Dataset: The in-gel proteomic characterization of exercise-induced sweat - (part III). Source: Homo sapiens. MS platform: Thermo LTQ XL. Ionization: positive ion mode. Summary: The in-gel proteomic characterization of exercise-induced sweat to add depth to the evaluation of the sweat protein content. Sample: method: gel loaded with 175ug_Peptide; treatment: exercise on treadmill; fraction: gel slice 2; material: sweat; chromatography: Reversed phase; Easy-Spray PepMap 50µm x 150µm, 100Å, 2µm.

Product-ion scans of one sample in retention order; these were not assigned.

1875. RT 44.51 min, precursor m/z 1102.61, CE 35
1088.04 74
1087.11 81
1085.53 689
1084.53 999
1083.58 367
1081.84 109
1080.60 153
1078.17 78
1074.80 54
1073.15 63
1071.92 66
1068.02 140
1066.92 92
1065.79 95
1058.57 356
1056.49 55
1040.58 83
1039.49 62
1038.71 72
1037.73 58
987.74 177
974.62 62
971.48 98
965.82 69
956.34 57
928.44 70
911.57 67
910.62 52
894.47 57
857.54 67
823.40 52
807.15 54
780.67 54
759.79 106
569.29 51
534.33 63

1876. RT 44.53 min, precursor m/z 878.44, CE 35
861.46 999
860.61 763
859.85 455
858.95 45
850.55 519
849.79 85
843.57 154
842.12 84
834.59 53
833.44 215
832.53 48
831.65 38
816.29 40
813.63 53
789.63 52
779.44 125
765.43 493
764.70 119
763.57 123
762.42 47
761.40 148
749.43 69
748.40 63
747.41 55
744.28 54
741.48 50
692.38 67
666.43 50
664.39 115
651.38 40
650.43 81
579.32 59
551.34 118
536.37 43
534.29 41
480.25 49

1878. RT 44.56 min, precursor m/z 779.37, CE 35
762.38 999
761.41 693
760.65 233
751.47 403
744.44 155
743.78 116
742.85 44
734.42 248
733.20 92
718.61 31
707.44 66
694.48 38
685.02 38
666.32 459
665.31 69
664.31 425
650.42 35
649.37 63
648.45 68
647.40 119
646.42 67
636.28 60
632.34 34
631.42 44
618.98 56
609.20 44
591.22 69
552.28 47
551.24 331
534.32 117
533.18 40
480.34 239
438.25 40
437.25 126
347.20 51
249.10 32

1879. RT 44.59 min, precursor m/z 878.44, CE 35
861.44 999
860.50 867
859.65 272
850.55 514
849.90 107
843.39 148
842.27 115
834.40 48
833.42 172
832.51 70
831.60 47
813.49 43
779.31 126
765.54 391
764.90 193
763.54 100
762.41 43
761.40 145
749.34 59
748.41 58
747.51 45
746.55 39
744.44 37
741.59 50
733.45 41
724.36 52
692.41 71
666.32 57
664.30 121
651.47 40
650.47 68
579.38 62
551.27 95
536.31 45
480.27 66
438.23 38

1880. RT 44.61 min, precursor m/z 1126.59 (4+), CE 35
1818.93 242
1415.71 360
1378.15 503
1372.06 248
1356.99 543
1344.46 356
1343.48 660
1334.77 462
1334.17 322
1318.78 592
1296.96 852
1296.33 265
1291.38 492
1281.64 620
1280.88 893
1275.73 360
1274.81 248
1266.11 282
1243.05 632
1220.41 712
1209.69 528
1175.83 293
1111.50 360
1110.65 338
1109.83 267
1108.72 620
1098.77 272
1053.43 252
1052.23 999
1047.71 321
1015.73 357
910.69 384
909.94 297
878.45 288
779.40 352
664.45 287

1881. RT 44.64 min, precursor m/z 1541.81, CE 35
1525.88 168
1524.88 717
1523.90 702
1520.29 17
1511.79 23
1507.88 145
1506.82 189
1506.14 41
1498.43 76
1497.43 33
1482.80 16
1480.98 25
1477.52 18
1461.59 18
1374.82 551
1373.76 999
1357.79 87
1356.78 119
1355.81 21
1350.40 33
1340.35 20
1339.65 35
1331.52 17
1316.78 21
1282.03 16
1218.49 48
1201.25 19
1200.27 20
1103.74 255
1102.62 582
1086.61 24
1085.64 61
1084.69 21
1052.51 19
990.14 28
984.69 19

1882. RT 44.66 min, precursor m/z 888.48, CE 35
873.80 20
871.48 622
870.41 999
869.31 181
867.95 31
866.79 23
859.33 23
856.18 22
854.45 44
853.48 113
852.43 108
851.48 153
849.92 28
843.88 41
842.88 27
842.23 25
841.33 33
835.48 31
828.99 31
824.49 21
823.79 23
816.33 22
810.36 61
793.38 28
775.16 29
773.85 56
759.49 22
753.40 30
752.63 26
751.43 21
714.28 35
697.40 28
674.39 26
673.43 21
566.33 26
517.24 22

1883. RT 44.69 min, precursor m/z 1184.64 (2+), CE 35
1899.02 257
1779.86 158
1672.90 237
1671.89 172
1634.36 208
1538.67 191
1469.91 192
1426.63 153
1425.75 262
1408.80 190
1354.82 162
1169.75 394
1167.73 654
1166.77 972
1166.02 999
1165.03 196
1163.53 228
1162.18 199
1161.02 176
1159.45 175
1158.08 252
1157.12 432
1154.26 160
1153.34 280
1152.11 283
1148.71 157
1147.80 187
1144.24 160
1139.61 199
1055.78 235
943.68 187
942.65 421
829.52 396
780.29 191
716.54 308
475.37 144

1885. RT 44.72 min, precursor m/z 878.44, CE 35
861.45 974
860.49 999
859.72 265
858.93 46
857.88 53
850.51 576
849.85 145
843.37 207
842.30 71
841.69 49
834.53 54
833.45 167
832.61 92
831.65 49
818.64 44
814.50 45
813.46 58
779.35 115
765.52 402
764.92 202
763.60 123
761.44 137
749.38 90
748.37 87
747.38 72
746.41 44
744.34 45
741.53 54
737.20 57
692.38 75
666.27 61
664.30 113
650.37 78
579.44 43
551.37 103
480.37 53

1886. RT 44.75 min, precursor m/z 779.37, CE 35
762.41 999
761.44 822
760.64 265
758.82 65
751.40 307
750.63 42
744.39 245
743.26 76
734.41 192
733.27 88
707.36 59
690.41 74
666.46 298
665.71 140
664.43 410
649.28 63
648.33 64
647.33 116
646.37 70
642.69 54
636.39 62
631.41 39
620.39 38
619.54 54
609.42 46
591.37 49
552.36 70
551.29 278
534.24 118
533.51 51
480.26 231
437.21 138
419.27 47
365.16 38
347.21 47
252.13 40

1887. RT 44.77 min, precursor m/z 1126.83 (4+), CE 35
1819.17 207
1454.04 206
1378.07 512
1356.85 257
1351.05 245
1346.48 225
1344.40 401
1343.55 564
1335.26 268
1334.47 432
1329.37 205
1328.47 252
1318.69 374
1296.70 611
1281.40 999
1280.69 197
1266.09 405
1243.00 648
1224.85 328
1220.54 590
1209.48 273
1111.28 321
1110.42 359
1109.57 429
1108.63 821
1107.91 320
1098.84 393
1094.86 284
1091.44 215
1090.41 416
1052.30 620
1047.85 362
1006.43 218
961.38 247
910.14 278
848.09 241

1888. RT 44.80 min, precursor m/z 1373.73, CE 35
1358.62 62
1356.76 556
1355.83 318
1354.75 249
1353.28 37
1351.63 34
1348.76 32
1344.23 58
1341.79 54
1338.74 165
1337.51 33
1336.54 61
1333.42 64
1329.79 83
1329.03 40
1321.23 32
1312.93 44
1308.83 53
1299.66 28
1294.73 42
1279.55 33
1258.71 39
1217.83 63
1207.79 32
1199.85 38
1173.79 27
1102.71 999
1102.10 142
1085.78 95
1084.57 41
1058.81 48
1051.51 43
989.70 56
888.64 35
854.41 30
517.28 36

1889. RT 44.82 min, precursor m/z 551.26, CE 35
534.21 999
533.16 937
532.28 165
531.04 58
523.27 262
522.57 50
516.17 153
515.15 161
508.39 42
507.29 64
506.47 151
505.62 81
504.71 48
494.98 30
492.97 49
489.19 28
488.26 40
487.22 67
486.21 134
479.11 33
456.94 34
452.27 31
438.16 101
437.20 134
436.31 38
423.31 28
419.15 33
409.24 33
381.12 41
364.93 46
363.29 48
347.20 86
324.16 43
252.19 161
249.15 47
234.14 32

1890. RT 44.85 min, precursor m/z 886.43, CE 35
871.65 104
869.45 999
868.50 847
867.67 621
866.95 76
865.89 137
864.65 77
863.85 59
859.53 81
858.48 89
857.35 113
853.58 76
852.48 93
851.33 318
850.32 537
849.58 157
848.00 58
842.66 65
840.95 77
839.79 144
833.46 63
828.14 59
826.77 86
821.81 79
792.13 73
772.79 59
772.06 103
769.33 59
768.35 60
750.86 55
735.46 54
673.37 139
656.31 98
655.21 67
637.38 90
509.27 61

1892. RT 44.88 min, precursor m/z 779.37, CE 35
762.47 999
761.64 995
760.81 338
758.65 49
751.33 499
744.32 272
743.19 107
735.48 49
734.49 175
733.32 65
707.67 57
690.41 59
666.31 440
665.58 99
664.35 493
650.45 62
649.37 87
648.43 106
647.41 124
646.49 76
636.31 77
632.39 61
631.29 48
619.41 62
618.64 48
593.36 52
591.21 73
552.24 58
551.24 368
534.27 164
506.09 57
480.30 281
437.20 123
409.27 55
365.33 45
252.16 51

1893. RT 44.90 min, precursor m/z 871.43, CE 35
854.34 99
853.46 433
852.61 258
851.34 26
850.55 29
843.30 26
841.21 25
835.80 27
834.98 82
832.93 31
826.75 30
824.71 31
813.64 31
812.90 31
811.80 28
774.58 31
758.00 31
756.61 31
743.50 112
742.64 28
725.44 999
724.78 94
707.37 136
697.45 170
696.65 26
627.31 60
626.34 410
608.28 57
598.43 53
512.33 135
494.22 35
489.34 58
383.26 43
366.27 53
348.26 27
267.06 28

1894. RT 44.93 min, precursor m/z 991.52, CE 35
976.39 91
974.59 674
973.68 999
972.86 539
970.28 143
969.47 87
963.68 598
963.06 66
962.42 92
956.54 186
955.69 118
955.08 80
947.54 154
946.54 406
945.64 118
929.76 71
892.53 144
878.60 484
877.92 358
876.59 103
874.84 65
862.45 66
861.50 56
860.42 148
850.15 59
832.51 55
805.47 89
777.49 59
764.63 96
763.52 100
761.44 90
760.43 55
692.40 52
664.41 91
551.42 121
480.36 52

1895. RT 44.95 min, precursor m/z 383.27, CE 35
383.07 32
373.96 27
369.12 27
366.01 180
365.14 999
364.44 188
363.06 52
355.27 864
354.64 199
347.87 50
346.90 67
341.91 30
339.15 103
338.17 126
337.16 71
321.13 22
320.09 32
319.04 26
312.04 24
308.22 22
298.23 87
297.55 29
294.26 41
288.99 42
284.20 63
283.26 25
281.09 23
270.21 468
269.59 199
255.01 64
253.17 45
252.18 54
246.14 64
237.14 649
225.11 51
209.10 156

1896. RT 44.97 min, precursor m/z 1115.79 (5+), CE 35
1446.51 108
1445.55 158
1413.68 106
1344.06 132
1343.22 112
1335.15 80
1285.74 179
1270.08 84
1257.10 183
1241.03 78
1235.10 88
1229.18 211
1228.56 82
1213.01 188
1209.41 75
1201.42 79
1200.38 99
1184.67 71
1175.61 142
1159.51 75
1103.31 559
1099.87 477
1099.05 999
1097.84 71
1096.65 72
1094.88 207
1056.24 189
1045.72 93
964.72 102
964.08 144
958.89 120
943.37 82
932.72 94
845.79 72
844.88 110
758.34 78

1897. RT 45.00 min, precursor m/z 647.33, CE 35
637.99 138
630.36 999
629.31 980
628.47 448
626.94 97
619.57 95
618.42 86
613.32 249
612.15 123
610.96 99
602.64 141
601.40 135
596.56 74
595.42 77
583.11 85
575.27 72
560.66 95
553.09 142
552.38 81
537.25 68
534.31 159
533.39 98
532.51 63
519.32 67
518.17 172
517.32 138
516.39 68
515.55 58
511.37 63
501.13 78
500.27 63
403.28 169
397.24 97
342.22 98
324.20 71
228.07 74

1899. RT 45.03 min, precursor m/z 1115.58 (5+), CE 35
1446.50 168
1445.56 171
1413.67 115
1344.01 344
1343.17 109
1335.43 108
1286.05 158
1269.74 137
1266.98 120
1257.43 302
1229.34 362
1228.71 170
1224.44 148
1213.06 393
1200.46 238
1184.16 141
1175.91 162
1175.18 102
1159.61 103
1103.42 962
1102.72 105
1099.94 999
1099.00 500
1096.74 111
1094.84 157
1056.41 240
1045.74 127
1043.78 129
964.75 220
959.85 121
959.13 113
943.54 105
942.77 103
932.51 168
845.60 128
758.47 110

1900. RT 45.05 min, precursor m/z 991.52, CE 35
976.11 76
974.59 839
973.59 999
972.65 453
969.74 86
963.49 493
962.63 174
956.40 173
955.28 121
947.71 113
946.68 382
946.02 120
944.63 55
928.65 70
892.53 149
878.51 593
877.87 404
876.58 103
874.56 59
862.51 85
861.48 83
860.49 165
859.59 72
850.50 80
844.42 57
805.58 83
777.45 64
765.48 55
764.49 70
763.47 96
761.39 92
692.58 63
664.52 84
649.41 53
579.25 51
551.29 106

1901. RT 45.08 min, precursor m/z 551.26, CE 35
534.30 999
533.33 457
532.51 101
530.99 17
523.26 256
522.55 29
516.22 139
515.21 47
507.19 37
506.31 119
505.46 42
488.16 16
487.32 18
486.33 44
480.32 29
466.30 27
456.85 16
438.24 104
437.40 105
436.61 20
422.29 22
419.36 28
414.17 25
409.26 34
381.06 52
365.39 30
363.17 68
347.21 79
346.42 19
324.15 49
306.09 25
267.12 27
252.12 203
249.18 41
235.05 19
234.00 19

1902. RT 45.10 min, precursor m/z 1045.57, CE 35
1028.61 418
1027.64 999
1026.92 199
1023.19 47
1015.64 245
1014.62 34
1012.86 27
1011.56 28
1010.64 69
1009.77 104
1009.02 85
1001.64 269
1000.90 72
998.70 28
997.60 46
985.49 34
983.49 63
967.46 32
932.77 32
931.60 56
897.24 29
845.43 58
828.66 33
827.63 40
810.57 36
758.53 148
749.38 27
741.44 88
698.34 38
634.24 32
616.38 37
539.41 42
521.19 72
503.26 29
497.36 30
489.31 33

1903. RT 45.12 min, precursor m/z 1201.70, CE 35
1185.93 58
1184.79 628
1183.89 999
1183.28 587
1180.37 53
1171.72 367
1168.90 253
1167.66 120
1166.68 320
1165.70 177
1157.74 420
1156.81 84
1153.82 138
1148.52 63
1141.77 579
1141.07 87
1139.75 114
1137.76 58
1136.77 71
1124.55 103
1123.61 107
1045.70 242
1044.70 122
1027.64 187
1009.51 155
940.62 264
932.54 106
914.43 65
845.49 74
827.58 72
826.61 307
808.42 54
758.54 156
713.44 108
695.48 70
612.29 73

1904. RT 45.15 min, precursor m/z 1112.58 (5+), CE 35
1437.83 200
1436.95 206
1343.47 240
1335.73 147
1334.61 157
1291.21 157
1281.60 358
1253.45 144
1252.72 136
1224.87 704
1220.71 130
1208.61 214
1201.64 231
1196.57 277
1171.34 232
1099.78 999
1096.75 199
1095.92 665
1094.63 640
1093.78 552
1093.05 273
1091.26 194
1089.08 164
1068.83 176
1067.73 208
1066.92 139
1065.81 137
1052.78 254
1048.96 150
1045.74 259
998.61 151
959.56 139
958.62 311
932.55 159
878.44 174
779.52 159

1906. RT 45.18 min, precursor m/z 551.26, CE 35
534.22 999
533.26 543
532.48 123
531.10 39
523.25 284
516.32 116
515.28 54
514.47 18
507.35 25
506.30 138
505.24 40
488.42 19
487.27 22
486.29 61
480.19 37
466.25 36
456.91 18
438.21 103
437.13 111
422.25 18
420.23 18
419.13 23
414.29 19
409.34 32
381.14 51
365.27 36
363.12 72
347.17 92
324.25 40
306.10 35
288.02 19
267.07 20
252.12 236
249.15 37
234.10 24
221.17 21

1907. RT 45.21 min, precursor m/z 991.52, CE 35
977.03 92
976.27 95
974.52 905
973.53 999
972.76 284
972.12 117
970.52 122
963.55 575
962.65 156
956.48 205
955.45 123
947.74 97
946.63 399
945.77 109
944.67 61
930.69 59
929.60 83
892.46 200
878.50 746
877.69 191
876.71 114
874.46 65
862.49 64
861.46 62
860.46 204
859.55 65
805.41 70
779.51 69
777.48 97
765.34 79
764.33 73
763.39 70
760.80 70
692.60 85
664.42 89
551.41 90

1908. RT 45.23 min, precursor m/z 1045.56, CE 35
1032.27 36
1030.06 134
1028.75 416
1027.73 999
1026.99 422
1025.93 71
1023.43 59
1016.60 34
1015.56 340
1011.57 34
1010.61 81
1009.55 127
1008.66 36
1003.68 35
1002.68 43
1001.56 228
1000.83 83
999.58 52
997.50 87
992.62 51
983.69 89
980.61 41
972.29 35
971.34 36
931.60 82
845.63 66
828.48 57
827.40 52
810.40 41
758.47 152
741.44 74
698.36 43
652.48 64
573.34 42
539.37 38
521.14 81

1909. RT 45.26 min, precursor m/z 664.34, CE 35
654.72 48
647.30 999
646.41 643
645.76 346
636.42 420
629.27 188
628.27 74
620.58 50
619.37 165
618.41 35
600.29 99
599.34 201
579.14 33
575.59 31
570.08 54
551.35 260
550.15 64
537.53 46
535.34 49
534.24 28
533.29 68
527.34 47
518.21 27
517.15 26
516.20 40
494.20 27
478.30 56
476.27 41
438.18 44
437.28 38
433.32 27
365.25 60
363.33 26
347.12 78
306.30 24
252.15 54

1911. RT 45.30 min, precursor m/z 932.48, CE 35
917.65 66
916.71 38
915.56 384
914.57 999
913.62 388
911.95 58
904.57 44
903.60 50
902.55 276
901.87 77
900.44 52
899.41 41
898.39 39
897.45 51
896.61 109
895.80 108
888.64 199
887.95 64
886.70 43
885.57 71
884.38 109
873.57 39
870.54 84
868.80 46
867.19 56
860.82 38
858.48 55
835.81 42
827.57 44
817.87 109
796.01 46
758.64 74
741.36 145
723.33 39
698.52 38
521.22 47

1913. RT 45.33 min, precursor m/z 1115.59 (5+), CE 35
1446.38 120
1445.49 142
1413.39 119
1343.82 287
1335.02 105
1329.59 118
1285.96 160
1266.63 136
1257.30 292
1234.67 103
1229.04 484
1224.46 122
1220.31 101
1213.30 130
1212.59 107
1208.83 111
1201.76 116
1200.65 150
1199.88 168
1184.10 110
1175.59 167
1103.33 999
1099.96 580
1099.33 318
1098.71 224
1094.63 167
1056.32 279
1053.83 100
1045.60 129
1043.54 184
964.27 291
959.42 112
943.13 163
932.50 141
927.39 109
844.76 110

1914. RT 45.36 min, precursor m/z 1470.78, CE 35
1453.90 555
1452.90 356
1451.91 41
1436.66 62
1435.60 68
1434.48 19
1426.74 109
1426.04 16
1410.84 42
1409.93 19
1408.85 28
1406.84 29
1405.77 48
1393.92 19
1316.98 16
1296.57 32
1279.63 32
1217.77 36
1200.90 31
1200.24 20
1165.31 23
1148.75 24
1147.94 16
1130.84 17
1102.67 999
1085.62 86
1084.58 29
1058.58 60
1034.44 17
989.54 23
937.55 19
824.53 21
806.47 27
796.45 17
760.41 16
693.39 20

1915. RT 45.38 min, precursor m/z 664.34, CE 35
647.34 999
646.41 841
645.60 309
643.87 58
636.53 335
635.93 142
629.25 206
628.04 91
620.29 72
619.46 182
618.79 115
617.64 61
600.41 117
599.29 194
582.17 27
579.37 54
571.10 29
569.91 54
562.20 34
551.30 247
550.37 99
535.22 90
534.26 33
533.16 65
517.55 45
505.32 26
478.35 66
438.33 35
437.48 49
436.78 42
420.18 29
365.18 67
364.40 27
347.18 84
324.26 27
252.17 67

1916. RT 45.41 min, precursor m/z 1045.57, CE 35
1030.64 35
1029.80 60
1028.67 382
1027.77 999
1027.11 507
1018.17 59
1016.55 41
1015.55 372
1011.57 37
1010.58 112
1009.69 170
1008.84 53
1001.64 321
998.84 54
997.67 87
993.64 44
992.30 38
988.31 53
984.89 39
983.56 50
982.70 46
980.65 66
971.57 37
965.38 37
950.90 48
931.50 40
930.63 37
914.67 39
845.38 80
828.53 56
827.42 62
758.39 166
749.38 40
741.29 49
634.38 54
521.30 63

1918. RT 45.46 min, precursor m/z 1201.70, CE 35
1186.25 48
1184.69 407
1183.67 999
1182.72 96
1171.75 199
1171.10 50
1169.93 67
1169.00 84
1167.70 75
1166.79 99
1165.79 144
1164.44 48
1157.79 276
1153.56 57
1141.77 387
1139.68 59
1137.72 43
1136.68 43
1124.78 61
1123.66 77
1105.60 54
1045.81 147
1045.18 54
1044.58 66
1027.73 143
1009.60 84
951.25 56
940.60 135
932.44 79
914.67 70
845.70 54
827.37 43
826.48 140
808.40 62
758.63 74
713.40 42

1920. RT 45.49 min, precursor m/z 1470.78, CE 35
1453.91 603
1453.02 490
1452.26 83
1436.60 66
1435.69 78
1434.34 28
1426.91 151
1426.16 30
1419.74 21
1410.70 68
1409.63 23
1408.59 35
1406.97 22
1406.02 38
1404.75 19
1401.98 21
1316.85 26
1314.10 22
1296.60 36
1279.30 19
1278.44 18
1217.55 49
1200.88 23
1165.45 18
1148.62 31
1102.62 999
1085.76 83
1084.50 34
1068.58 24
1058.61 55
1051.44 28
1033.41 19
989.53 26
919.52 21
824.47 22
517.34 18

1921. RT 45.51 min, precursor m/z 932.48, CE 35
917.46 34
915.52 480
914.57 999
913.66 233
902.56 404
901.89 44
898.59 46
897.43 89
896.47 130
895.61 52
888.55 268
887.90 44
886.63 37
885.57 42
884.55 125
879.48 35
872.47 34
870.53 67
867.74 56
845.60 39
827.45 64
758.45 204
741.49 186
740.65 54
724.46 37
723.49 63
698.46 80
681.40 39
680.29 38
539.33 53
521.29 90
503.33 40
489.27 33
472.23 42
408.06 47
359.33 33

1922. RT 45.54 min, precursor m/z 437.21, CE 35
436.99 14
420.19 52
419.29 741
418.68 142
416.85 19
409.26 999
408.65 85
402.26 17
401.15 29
393.16 27
392.23 65
391.13 79
375.29 14
373.23 14
362.16 17
352.03 121
343.07 14
336.14 44
324.04 304
308.40 17
306.13 49
300.18 20
290.14 90
267.16 630
264.11 70
263.00 32
251.19 116
250.39 19
249.07 772
223.08 37
221.08 141
205.99 51
204.04 21
178.13 54
176.11 44
156.04 90

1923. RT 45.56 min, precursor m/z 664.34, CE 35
647.39 999
646.48 723
645.73 135
636.32 483
629.42 184
628.50 55
620.33 35
619.32 190
618.36 44
601.51 20
600.56 17
579.35 34
562.31 24
555.34 23
551.33 304
550.20 40
537.46 32
535.30 51
534.20 31
533.22 43
522.57 19
517.34 23
516.34 28
478.32 60
476.28 22
454.23 35
448.24 18
438.24 39
437.33 52
433.35 23
365.34 59
364.60 19
347.22 82
341.31 18
324.21 29
252.24 52
